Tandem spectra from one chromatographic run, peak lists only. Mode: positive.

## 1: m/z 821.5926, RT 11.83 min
107.091 = 44
168.151 = 41
172.112 = 43
184.083 = 39
189.021 = 44
205.150 = 38
211.080 = 38
220.160 = 38
257.251 = 42
269.105 = 43
291.098 = 43
375.168 = 43
377.146 = 39
382.893 = 40
393.124 = 45
396.101 = 41
437.190 = 50
462.311 = 48
522.064 = 62
594.718 = 43
619.994 = 39
821.595 = 1000

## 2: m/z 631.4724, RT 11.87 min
154.011 = 16
157.083 = 15
169.186 = 14
188.156 = 16
199.027 = 18
214.062 = 18
236.058 = 17
238.060 = 17
255.070 = 14
264.085 = 14
269.164 = 17
295.189 = 17
307.252 = 18
330.169 = 15
336.184 = 27
351.251 = 21
354.188 = 15
369.182 = 14
409.043 = 16
456.046 = 15
626.595 = 16
631.474 = 1000

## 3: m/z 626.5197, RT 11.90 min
97.099 = 78
169.195 = 98
175.133 = 131
191.132 = 76
213.223 = 162
257.247 = 122
301.270 = 123
302.276 = 82
352.953 = 74
371.223 = 152
413.990 = 70
456.982 = 83
478.994 = 82
480.990 = 66
540.017 = 76
541.015 = 132
542.010 = 101
559.013 = 92
622.001 = 65
622.034 = 139
623.032 = 1000
624.030 = 597

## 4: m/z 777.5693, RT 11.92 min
114.138 = 22
125.114 = 22
149.017 = 24
162.120 = 22
169.191 = 23
184.070 = 89
187.001 = 30
193.010 = 21
195.103 = 28
201.956 = 21
213.226 = 28
257.246 = 23
258.257 = 23
285.267 = 23
425.019 = 29
435.160 = 22
458.997 = 22
497.264 = 30
510.233 = 23
579.183 = 22
699.373 = 23
777.566 = 1000

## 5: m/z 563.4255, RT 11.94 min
111.048 = 92
124.009 = 97
171.995 = 98
190.996 = 108
208.176 = 89
214.994 = 110
235.913 = 95
257.239 = 91
287.126 = 123
319.241 = 98
339.250 = 1000
340.252 = 241
352.270 = 94
371.258 = 92
375.203 = 92
383.772 = 101
419.289 = 95
452.255 = 101
485.911 = 91
497.171 = 89
523.191 = 97
563.425 = 225

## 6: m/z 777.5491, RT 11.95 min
104.106 = 19
112.074 = 19
123.109 = 18
124.075 = 17
160.113 = 18
170.199 = 16
184.073 = 50
197.019 = 20
205.156 = 17
221.126 = 21
283.089 = 18
287.052 = 16
297.906 = 18
343.900 = 17
348.070 = 19
386.932 = 22
420.297 = 19
449.356 = 24
483.174 = 17
741.414 = 16
756.614 = 17
777.552 = 1000

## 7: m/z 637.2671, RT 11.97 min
147.108 = 106
151.005 = 36
189.148 = 44
239.035 = 63
295.092 = 61
337.005 = 369
338.006 = 83
393.063 = 419
394.062 = 129
469.086 = 99
525.151 = 446
526.152 = 71
581.209 = 1000
581.285 = 30
582.214 = 328
583.203 = 80
584.207 = 39
637.265 = 358

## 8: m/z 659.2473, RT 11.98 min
155.982 = 47
156.126 = 49
246.085 = 63
316.844 = 51
327.202 = 53
336.146 = 51
337.008 = 75
338.165 = 60
347.232 = 57
354.158 = 52
358.056 = 51
367.113 = 51
495.836 = 50
498.220 = 49
581.185 = 52
582.200 = 51
611.181 = 49
621.658 = 63
639.282 = 63
644.911 = 51
657.401 = 69
659.247 = 1000

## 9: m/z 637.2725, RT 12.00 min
147.108 = 125
163.009 = 32
189.153 = 36
239.034 = 121
295.097 = 46
337.006 = 475
338.011 = 70
393.068 = 501
394.070 = 145
469.090 = 105
525.152 = 445
526.156 = 147
581.212 = 1000
582.214 = 377
583.219 = 93
637.273 = 277

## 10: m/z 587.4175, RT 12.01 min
119.081 = 23
141.009 = 20
158.956 = 20
191.779 = 28
195.077 = 20
240.941 = 26
250.072 = 20
271.137 = 21
280.036 = 21
286.126 = 22
299.121 = 45
299.936 = 21
300.116 = 30
322.222 = 22
335.297 = 25
370.288 = 29
459.962 = 21
557.989 = 46
573.428 = 21
583.655 = 21
584.236 = 24
587.420 = 1000

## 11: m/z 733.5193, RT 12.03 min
117.090 = 19
138.049 = 17
152.052 = 36
156.859 = 16
169.179 = 18
184.067 = 170
185.072 = 18
218.958 = 17
237.090 = 18
286.287 = 18
301.139 = 17
303.146 = 17
311.997 = 18
340.934 = 19
405.333 = 19
413.239 = 19
481.042 = 16
525.817 = 18
645.012 = 16
691.361 = 20
707.732 = 18
733.522 = 1000

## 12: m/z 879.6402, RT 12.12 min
177.109 = 45
181.133 = 38
195.067 = 32
213.231 = 29
221.057 = 34
239.942 = 33
242.944 = 27
256.293 = 33
266.967 = 35
279.163 = 33
327.185 = 36
338.196 = 29
405.336 = 39
440.880 = 35
523.305 = 28
527.255 = 28
587.243 = 30
696.989 = 29
717.803 = 36
767.447 = 32
780.258 = 29
879.635 = 1000

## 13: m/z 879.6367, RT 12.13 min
122.062 = 38
169.195 = 56
179.103 = 39
180.131 = 34
213.218 = 49
233.170 = 34
361.164 = 37
364.750 = 33
386.280 = 43
443.141 = 46
451.325 = 37
454.875 = 35
497.304 = 36
536.073 = 35
538.197 = 34
567.186 = 35
568.868 = 33
634.081 = 35
641.264 = 34
661.249 = 34
742.867 = 43
879.637 = 1000

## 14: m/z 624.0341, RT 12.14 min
393.971 = 47
455.988 = 40
475.990 = 41
477.990 = 66
540.005 = 164
558.017 = 55
622.029 = 1000

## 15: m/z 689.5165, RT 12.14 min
128.907 = 34
169.194 = 30
184.078 = 31
184.099 = 28
185.022 = 28
203.094 = 33
213.237 = 33
222.078 = 30
241.104 = 34
321.242 = 33
327.207 = 35
327.236 = 32
336.174 = 31
375.361 = 29
389.251 = 27
404.244 = 28
502.143 = 29
535.779 = 27
577.128 = 30
581.199 = 28
620.099 = 27
689.514 = 1000

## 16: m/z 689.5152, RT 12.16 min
125.974 = 20
131.981 = 18
135.100 = 15
173.094 = 17
210.985 = 15
221.125 = 15
296.844 = 16
327.233 = 29
328.227 = 20
341.031 = 18
351.257 = 15
353.047 = 17
358.299 = 15
362.317 = 17
395.382 = 16
523.042 = 17
546.051 = 20
567.220 = 21
574.072 = 16
633.436 = 15
687.393 = 20
689.517 = 1000

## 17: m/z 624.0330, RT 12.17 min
393.969 = 43
415.972 = 34
455.987 = 35
475.992 = 36
477.989 = 73
540.005 = 143
558.017 = 43
622.029 = 1000

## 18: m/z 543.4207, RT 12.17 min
104.107 = 31
106.075 = 37
153.068 = 29
165.131 = 31
173.985 = 26
195.937 = 27
213.034 = 27
263.268 = 31
271.246 = 32
272.255 = 44
334.212 = 28
335.121 = 28
348.873 = 31
361.905 = 29
402.253 = 27
405.240 = 30
430.227 = 31
431.498 = 28
465.935 = 33
498.282 = 36
525.345 = 30
543.422 = 1000

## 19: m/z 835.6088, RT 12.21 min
117.098 = 18
127.141 = 19
175.137 = 17
184.077 = 33
204.083 = 18
213.226 = 18
251.978 = 19
252.268 = 19
256.166 = 18
258.255 = 19
267.094 = 19
303.303 = 19
341.292 = 21
356.169 = 19
457.240 = 17
630.093 = 20
633.425 = 19
730.044 = 19
745.328 = 17
776.736 = 17
831.664 = 17
835.612 = 1000

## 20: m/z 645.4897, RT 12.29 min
146.093 = 27
161.102 = 24
182.017 = 24
184.063 = 28
185.073 = 32
199.096 = 32
206.150 = 28
228.192 = 26
306.152 = 29
332.996 = 24
341.839 = 25
357.250 = 29
359.945 = 25
380.206 = 27
382.414 = 24
394.212 = 25
419.830 = 25
432.088 = 25
461.171 = 27
519.248 = 31
571.203 = 34
645.490 = 1000

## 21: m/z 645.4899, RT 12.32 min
155.981 = 17
158.989 = 15
185.007 = 17
198.029 = 15
234.983 = 17
242.944 = 18
281.022 = 15
300.875 = 17
306.250 = 15
313.267 = 16
347.291 = 17
357.235 = 16
364.185 = 17
397.198 = 15
422.760 = 14
459.176 = 16
470.140 = 14
471.175 = 15
519.271 = 16
526.206 = 19
617.518 = 15
645.491 = 1000

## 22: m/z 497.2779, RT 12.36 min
113.003 = 234
123.112 = 247
174.880 = 221
183.826 = 221
189.010 = 240
200.918 = 214
203.891 = 205
205.113 = 211
215.032 = 198
256.264 = 250
261.173 = 227
281.986 = 211
291.145 = 198
295.971 = 211
312.185 = 211
340.995 = 214
376.704 = 253
429.053 = 201
441.205 = 253
441.230 = 695
442.219 = 211
497.281 = 1000

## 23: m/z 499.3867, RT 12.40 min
113.011 = 25
115.958 = 37
123.079 = 23
124.947 = 25
151.011 = 28
180.966 = 23
181.119 = 22
184.073 = 24
189.154 = 23
221.168 = 24
232.996 = 31
242.943 = 24
256.263 = 29
297.277 = 22
308.177 = 23
335.282 = 25
350.386 = 30
441.210 = 85
442.214 = 67
451.190 = 27
497.264 = 232
499.385 = 1000

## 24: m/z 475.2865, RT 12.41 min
59.014 = 48
125.072 = 47
147.116 = 65
175.016 = 47
181.114 = 48
203.044 = 47
241.075 = 48
251.043 = 681
252.042 = 90
281.053 = 51
288.362 = 53
289.153 = 47
306.132 = 46
307.104 = 915
308.105 = 167
309.104 = 48
317.205 = 59
341.300 = 62
363.165 = 1000
364.167 = 152
367.992 = 51
419.229 = 160

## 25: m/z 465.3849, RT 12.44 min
137.920 = 231
141.961 = 311
153.001 = 235
158.995 = 266
170.996 = 179
173.008 = 193
174.995 = 177
176.984 = 174
181.049 = 174
185.002 = 165
186.004 = 166
187.035 = 184
199.028 = 255
201.012 = 257
203.018 = 188
341.196 = 354
343.188 = 166
359.202 = 206
361.212 = 250
363.201 = 168
378.217 = 175
465.381 = 1000

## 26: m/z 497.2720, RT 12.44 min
104.102 = 70
112.999 = 64
158.967 = 57
169.026 = 64
208.185 = 62
208.914 = 63
256.260 = 85
268.924 = 63
282.945 = 65
297.193 = 75
320.023 = 59
322.959 = 60
336.188 = 60
364.174 = 60
385.233 = 74
392.997 = 61
441.206 = 473
442.212 = 150
449.999 = 59
450.290 = 60
495.172 = 61
497.270 = 1000

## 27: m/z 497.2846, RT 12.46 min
135.120 = 110
170.112 = 112
173.052 = 110
188.944 = 108
189.953 = 108
228.234 = 119
228.886 = 124
282.063 = 135
296.967 = 162
299.810 = 108
300.978 = 131
324.978 = 108
354.034 = 110
385.828 = 113
386.168 = 110
398.078 = 108
418.119 = 113
425.221 = 112
441.223 = 626
442.113 = 155
442.221 = 155
497.281 = 1000

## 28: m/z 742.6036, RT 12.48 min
97.104 = 293
111.123 = 286
113.130 = 223
131.110 = 209
133.089 = 230
135.103 = 205
169.197 = 477
170.198 = 272
175.132 = 558
177.118 = 279
184.073 = 653
191.128 = 453
213.224 = 1000
241.255 = 249
257.245 = 284
285.287 = 246
301.271 = 858
319.271 = 277
329.305 = 184
603.530 = 216
725.565 = 284
742.598 = 388

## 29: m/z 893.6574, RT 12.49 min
95.010 = 38
117.088 = 28
119.101 = 31
133.090 = 31
169.210 = 36
177.115 = 32
213.226 = 28
221.134 = 51
299.075 = 29
302.277 = 32
303.287 = 27
357.037 = 31
459.292 = 29
518.249 = 32
582.097 = 30
607.444 = 28
610.481 = 31
625.130 = 30
757.984 = 28
795.408 = 30
874.477 = 32
893.655 = 1000

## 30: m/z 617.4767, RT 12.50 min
206.974 = 127
290.931 = 106
291.951 = 168
321.241 = 126
333.964 = 99
337.237 = 100
339.251 = 112
351.963 = 100
373.959 = 189
374.027 = 104
391.984 = 130
393.976 = 204
395.965 = 113
415.962 = 165
416.967 = 105
455.988 = 215
475.987 = 316
477.991 = 281
540.009 = 885
558.017 = 222
615.453 = 131
617.473 = 1000

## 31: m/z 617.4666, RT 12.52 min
137.049 = 115
240.112 = 107
247.925 = 128
274.939 = 98
289.947 = 105
309.970 = 131
311.943 = 181
331.946 = 227
337.234 = 105
339.246 = 167
340.248 = 109
393.967 = 262
413.974 = 153
415.967 = 197
455.991 = 170
475.993 = 223
477.988 = 155
540.002 = 504
558.002 = 171
614.729 = 98
615.447 = 104
617.468 = 1000

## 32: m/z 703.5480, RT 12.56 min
108.085 = 27
125.979 = 27
139.113 = 24
184.077 = 202
184.109 = 24
248.259 = 24
285.299 = 38
311.270 = 32
313.286 = 46
339.299 = 120
340.299 = 67
341.313 = 35
359.221 = 42
364.270 = 35
374.218 = 38
375.258 = 24
390.283 = 26
534.065 = 24
561.537 = 29
562.523 = 34
658.503 = 30
703.546 = 1000

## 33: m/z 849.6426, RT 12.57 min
129.031 = 26
131.112 = 24
169.202 = 21
175.130 = 23
184.080 = 26
257.258 = 40
286.146 = 22
301.281 = 23
322.199 = 24
342.787 = 25
395.097 = 20
519.269 = 45
520.278 = 25
632.263 = 23
661.644 = 30
726.299 = 22
743.391 = 20
746.097 = 22
747.619 = 25
763.469 = 21
845.706 = 29
849.645 = 1000

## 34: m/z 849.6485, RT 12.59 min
177.118 = 19
184.082 = 37
203.202 = 19
235.164 = 21
244.858 = 20
258.267 = 24
297.000 = 20
371.256 = 20
477.993 = 22
480.726 = 21
497.281 = 19
512.234 = 23
519.270 = 31
519.280 = 36
524.933 = 21
614.306 = 21
661.608 = 19
693.462 = 24
702.374 = 21
723.540 = 21
738.070 = 25
849.653 = 1000

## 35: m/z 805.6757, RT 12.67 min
175.151 = 27
184.088 = 196
187.062 = 27
204.112 = 29
213.248 = 38
231.081 = 26
262.848 = 30
286.302 = 29
307.135 = 28
334.182 = 31
366.750 = 27
407.250 = 29
412.102 = 30
418.812 = 36
426.934 = 30
439.099 = 27
456.025 = 27
475.402 = 30
519.301 = 28
605.562 = 27
723.655 = 29
805.676 = 1000

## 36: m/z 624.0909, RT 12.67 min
394.009 = 50
456.030 = 32
476.039 = 48
478.033 = 69
540.057 = 180
558.067 = 62
622.088 = 1000
624.096 = 39

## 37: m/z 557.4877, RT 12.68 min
102.076 = 56
111.127 = 42
168.087 = 44
177.133 = 44
178.134 = 47
178.899 = 53
187.022 = 72
193.009 = 51
196.033 = 43
197.959 = 42
215.244 = 41
314.205 = 46
331.209 = 47
391.322 = 42
441.260 = 49
444.179 = 44
473.241 = 43
498.332 = 45
499.326 = 50
512.304 = 44
537.966 = 44
557.490 = 1000

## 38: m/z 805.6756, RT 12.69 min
129.104 = 20
170.210 = 20
181.961 = 20
184.091 = 120
186.094 = 23
259.282 = 20
302.314 = 24
322.144 = 21
322.194 = 20
332.343 = 20
339.325 = 22
343.122 = 26
348.381 = 20
381.102 = 22
389.366 = 21
399.830 = 20
407.827 = 21
422.456 = 21
609.725 = 20
733.828 = 26
792.707 = 22
805.671 = 1000

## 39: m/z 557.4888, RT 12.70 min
109.081 = 48
125.108 = 37
133.105 = 33
134.907 = 34
138.068 = 38
167.006 = 40
196.206 = 32
213.046 = 35
226.146 = 33
227.190 = 34
253.936 = 33
276.974 = 34
334.224 = 33
339.193 = 33
371.171 = 38
376.309 = 32
393.235 = 40
430.786 = 36
487.324 = 35
540.745 = 38
541.050 = 33
557.489 = 1000

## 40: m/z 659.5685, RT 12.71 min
136.075 = 50
149.080 = 54
176.945 = 47
183.057 = 55
199.070 = 56
238.126 = 48
251.143 = 51
264.296 = 52
282.176 = 62
321.260 = 51
323.251 = 56
329.344 = 46
332.284 = 49
337.224 = 51
338.209 = 52
364.909 = 53
373.204 = 48
404.366 = 50
497.363 = 50
600.084 = 59
657.029 = 50
659.567 = 1000

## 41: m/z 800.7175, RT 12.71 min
73.909 = 195
111.129 = 168
117.105 = 361
125.155 = 164
169.211 = 617
175.147 = 615
184.089 = 1000
191.149 = 226
197.246 = 252
213.239 = 608
214.243 = 257
241.271 = 272
257.266 = 283
264.292 = 190
285.308 = 268
301.303 = 615
302.307 = 201
309.247 = 170
329.337 = 281
359.341 = 170
360.359 = 175
800.728 = 285

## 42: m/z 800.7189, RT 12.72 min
97.109 = 157
117.100 = 266
133.099 = 112
135.116 = 130
169.213 = 186
175.155 = 393
184.091 = 1000
184.120 = 224
185.093 = 156
197.246 = 298
213.240 = 518
214.242 = 125
221.164 = 124
257.263 = 224
285.304 = 164
301.306 = 275
302.305 = 127
329.333 = 144
339.308 = 164
359.351 = 266
435.398 = 144
800.724 = 199

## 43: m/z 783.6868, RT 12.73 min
133.099 = 119
149.145 = 84
160.927 = 84
169.209 = 169
170.217 = 77
184.090 = 1000
185.093 = 150
213.240 = 389
241.274 = 81
257.066 = 75
257.274 = 228
285.312 = 126
301.151 = 75
301.297 = 184
327.180 = 86
329.342 = 97
360.378 = 77
394.770 = 76
480.224 = 87
519.287 = 81
574.968 = 76
601.595 = 75

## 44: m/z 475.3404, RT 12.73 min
86.022 = 116
121.079 = 97
129.084 = 101
143.009 = 109
190.923 = 103
193.072 = 116
251.069 = 1000
252.074 = 222
257.254 = 153
301.203 = 101
307.135 = 704
308.135 = 235
334.236 = 119
341.323 = 116
359.232 = 97
363.021 = 99
363.203 = 670
364.212 = 202
364.264 = 104
389.256 = 113
390.261 = 106
419.270 = 230

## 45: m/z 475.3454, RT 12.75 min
95.101 = 96
133.105 = 122
158.023 = 107
167.968 = 104
175.043 = 107
199.126 = 105
222.102 = 111
251.074 = 923
252.077 = 240
269.081 = 110
273.205 = 94
300.255 = 122
305.083 = 94
307.143 = 1000
308.144 = 437
363.208 = 642
364.217 = 203
392.220 = 107
399.307 = 99
419.274 = 130
419.292 = 94
475.347 = 102

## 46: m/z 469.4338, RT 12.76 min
107.041 = 85
113.012 = 88
119.061 = 90
142.024 = 76
147.142 = 72
161.008 = 76
172.046 = 76
187.016 = 72
189.027 = 93
193.036 = 82
197.117 = 72
197.154 = 85
302.032 = 76
302.260 = 79
329.659 = 86
333.881 = 78
340.253 = 74
343.241 = 74
359.384 = 77
385.041 = 79
464.192 = 79
469.436 = 1000

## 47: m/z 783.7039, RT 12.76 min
117.104 = 159
127.163 = 117
135.120 = 145
147.120 = 113
169.210 = 296
175.149 = 206
178.134 = 110
183.903 = 105
184.091 = 1000
191.146 = 169
213.243 = 284
221.140 = 110
297.040 = 105
301.300 = 150
313.318 = 130
330.339 = 110
402.264 = 105
458.203 = 113
494.122 = 113
562.008 = 110
576.569 = 110
744.648 = 127

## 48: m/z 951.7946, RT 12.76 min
117.102 = 59
127.155 = 58
133.105 = 59
183.105 = 54
221.155 = 57
233.208 = 54
269.271 = 59
283.236 = 55
313.343 = 53
475.360 = 96
475.420 = 64
589.186 = 53
628.644 = 61
649.417 = 65
676.311 = 52
745.164 = 67
756.597 = 53
780.581 = 56
812.706 = 52
884.336 = 53
947.391 = 54
951.795 = 1000

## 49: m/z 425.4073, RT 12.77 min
139.022 = 91
141.009 = 64
159.016 = 76
169.026 = 88
171.015 = 104
173.031 = 184
174.028 = 112
175.011 = 130
177.005 = 122
185.030 = 166
187.028 = 89
189.028 = 81
193.040 = 80
194.047 = 63
199.048 = 171
207.154 = 72
216.074 = 63
318.134 = 65
341.237 = 82
359.255 = 85
363.229 = 75
425.406 = 1000

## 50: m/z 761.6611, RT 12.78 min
125.016 = 60
147.089 = 40
169.220 = 34
184.094 = 652
185.101 = 111
192.165 = 34
204.107 = 35
223.192 = 35
263.153 = 34
264.218 = 33
291.694 = 41
317.185 = 34
442.283 = 39
448.311 = 38
450.177 = 40
577.573 = 43
599.819 = 35
619.233 = 47
634.933 = 36
641.588 = 42
648.418 = 34
761.663 = 1000

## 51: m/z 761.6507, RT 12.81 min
98.997 = 24
107.094 = 23
138.148 = 22
159.128 = 22
184.091 = 719
185.098 = 31
187.080 = 23
203.043 = 32
240.161 = 22
251.067 = 23
285.309 = 23
306.096 = 24
328.276 = 26
364.229 = 22
447.284 = 24
459.482 = 33
467.850 = 23
586.268 = 26
639.548 = 24
642.520 = 24
712.846 = 24
761.655 = 1000

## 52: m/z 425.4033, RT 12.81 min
145.029 = 137
156.998 = 125
159.016 = 211
167.054 = 144
171.013 = 168
173.030 = 160
175.008 = 350
179.034 = 191
185.030 = 130
185.065 = 96
186.998 = 128
187.017 = 153
189.036 = 124
197.047 = 98
201.038 = 135
211.101 = 96
223.126 = 138
274.811 = 103
279.065 = 97
391.215 = 98
413.026 = 114
425.408 = 1000

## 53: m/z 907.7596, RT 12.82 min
117.100 = 30
126.072 = 27
161.129 = 25
190.920 = 27
233.146 = 23
235.171 = 22
286.297 = 28
303.043 = 23
344.212 = 23
378.843 = 22
403.375 = 24
404.373 = 22
513.784 = 26
534.242 = 25
604.730 = 22
631.275 = 28
651.513 = 23
740.425 = 23
818.145 = 24
903.830 = 30
905.669 = 45
907.759 = 1000

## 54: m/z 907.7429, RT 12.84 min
129.100 = 26
175.138 = 28
197.232 = 23
198.250 = 23
234.195 = 23
265.290 = 23
269.140 = 23
285.311 = 28
301.302 = 24
404.365 = 23
413.219 = 23
433.372 = 27
540.396 = 31
542.478 = 23
543.083 = 23
823.978 = 24
848.494 = 24
869.468 = 24
903.794 = 24
905.345 = 25
906.177 = 32
907.738 = 1000

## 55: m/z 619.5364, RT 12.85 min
168.014 = 67
274.953 = 74
290.950 = 60
329.988 = 60
331.982 = 149
333.979 = 101
339.277 = 237
351.986 = 121
353.982 = 66
373.990 = 69
394.004 = 294
412.013 = 97
414.012 = 253
416.003 = 158
456.023 = 239
458.017 = 71
476.033 = 253
478.027 = 422
540.049 = 1000
541.051 = 94
558.062 = 333
619.540 = 224

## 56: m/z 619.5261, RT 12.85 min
267.957 = 72
289.959 = 133
290.945 = 71
311.961 = 99
331.972 = 143
333.966 = 89
339.269 = 267
340.269 = 84
351.978 = 134
353.972 = 78
393.991 = 184
414.003 = 153
415.998 = 222
456.011 = 237
458.009 = 130
476.019 = 245
478.016 = 343
479.012 = 80
540.036 = 1000
541.047 = 111
558.048 = 422
619.524 = 277

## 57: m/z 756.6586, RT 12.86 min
125.009 = 105
146.988 = 149
147.110 = 120
173.044 = 87
177.121 = 109
184.083 = 1000
213.231 = 120
223.102 = 90
235.163 = 87
257.263 = 209
259.084 = 85
284.827 = 103
285.291 = 202
286.300 = 83
314.980 = 118
315.301 = 100
332.004 = 88
333.991 = 94
364.316 = 95
373.336 = 130
426.705 = 94
475.126 = 133

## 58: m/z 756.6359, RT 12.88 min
112.123 = 48
128.155 = 51
131.111 = 57
147.109 = 69
169.203 = 73
184.078 = 1000
191.012 = 49
239.234 = 53
257.253 = 119
258.251 = 64
315.302 = 221
316.304 = 120
333.984 = 59
363.299 = 51
373.334 = 84
474.132 = 58
475.123 = 51
479.672 = 51
550.574 = 51
551.510 = 53
574.475 = 60
697.484 = 67

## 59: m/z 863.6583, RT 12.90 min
99.085 = 54
162.904 = 31
184.078 = 32
190.913 = 37
195.211 = 32
204.088 = 53
221.142 = 34
267.133 = 33
283.845 = 35
284.311 = 37
308.145 = 38
318.266 = 36
329.309 = 46
332.021 = 35
356.909 = 35
545.961 = 32
601.509 = 32
613.877 = 37
735.938 = 32
826.700 = 34
859.711 = 44
863.663 = 1000

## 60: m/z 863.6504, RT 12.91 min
132.101 = 34
155.185 = 29
168.094 = 29
169.025 = 27
195.112 = 27
206.150 = 28
221.134 = 27
265.988 = 27
285.318 = 27
286.301 = 32
289.175 = 26
294.943 = 28
323.225 = 29
350.293 = 28
367.262 = 28
522.524 = 29
533.199 = 28
540.569 = 38
606.599 = 30
698.033 = 27
828.059 = 26
863.654 = 1000

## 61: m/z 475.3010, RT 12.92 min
107.072 = 75
146.035 = 94
152.066 = 75
250.903 = 68
251.053 = 857
252.055 = 131
269.077 = 67
279.818 = 67
289.246 = 67
291.061 = 70
304.888 = 67
305.235 = 67
307.112 = 558
308.119 = 177
338.226 = 70
339.954 = 97
363.177 = 1000
377.264 = 71
389.163 = 71
413.179 = 75
430.340 = 75
473.406 = 103

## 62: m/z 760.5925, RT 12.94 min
125.000 = 57
184.076 = 1000
184.119 = 47
185.077 = 101
577.527 = 37
760.599 = 84

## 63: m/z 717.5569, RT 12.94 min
184.071 = 175
185.009 = 81
194.987 = 81
252.266 = 156
265.217 = 100
265.285 = 78
325.212 = 83
350.044 = 88
362.156 = 110
382.823 = 79
389.327 = 83
412.210 = 96
417.352 = 85
444.705 = 81
480.256 = 80
519.258 = 135
520.509 = 81
556.519 = 96
577.533 = 91
613.310 = 83
713.978 = 79
717.553 = 1000

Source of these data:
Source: Homo sapiens
Mass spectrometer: maXis
Material: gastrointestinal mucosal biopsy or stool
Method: aqueous extract, maXis
Project: Human dataset
Accession: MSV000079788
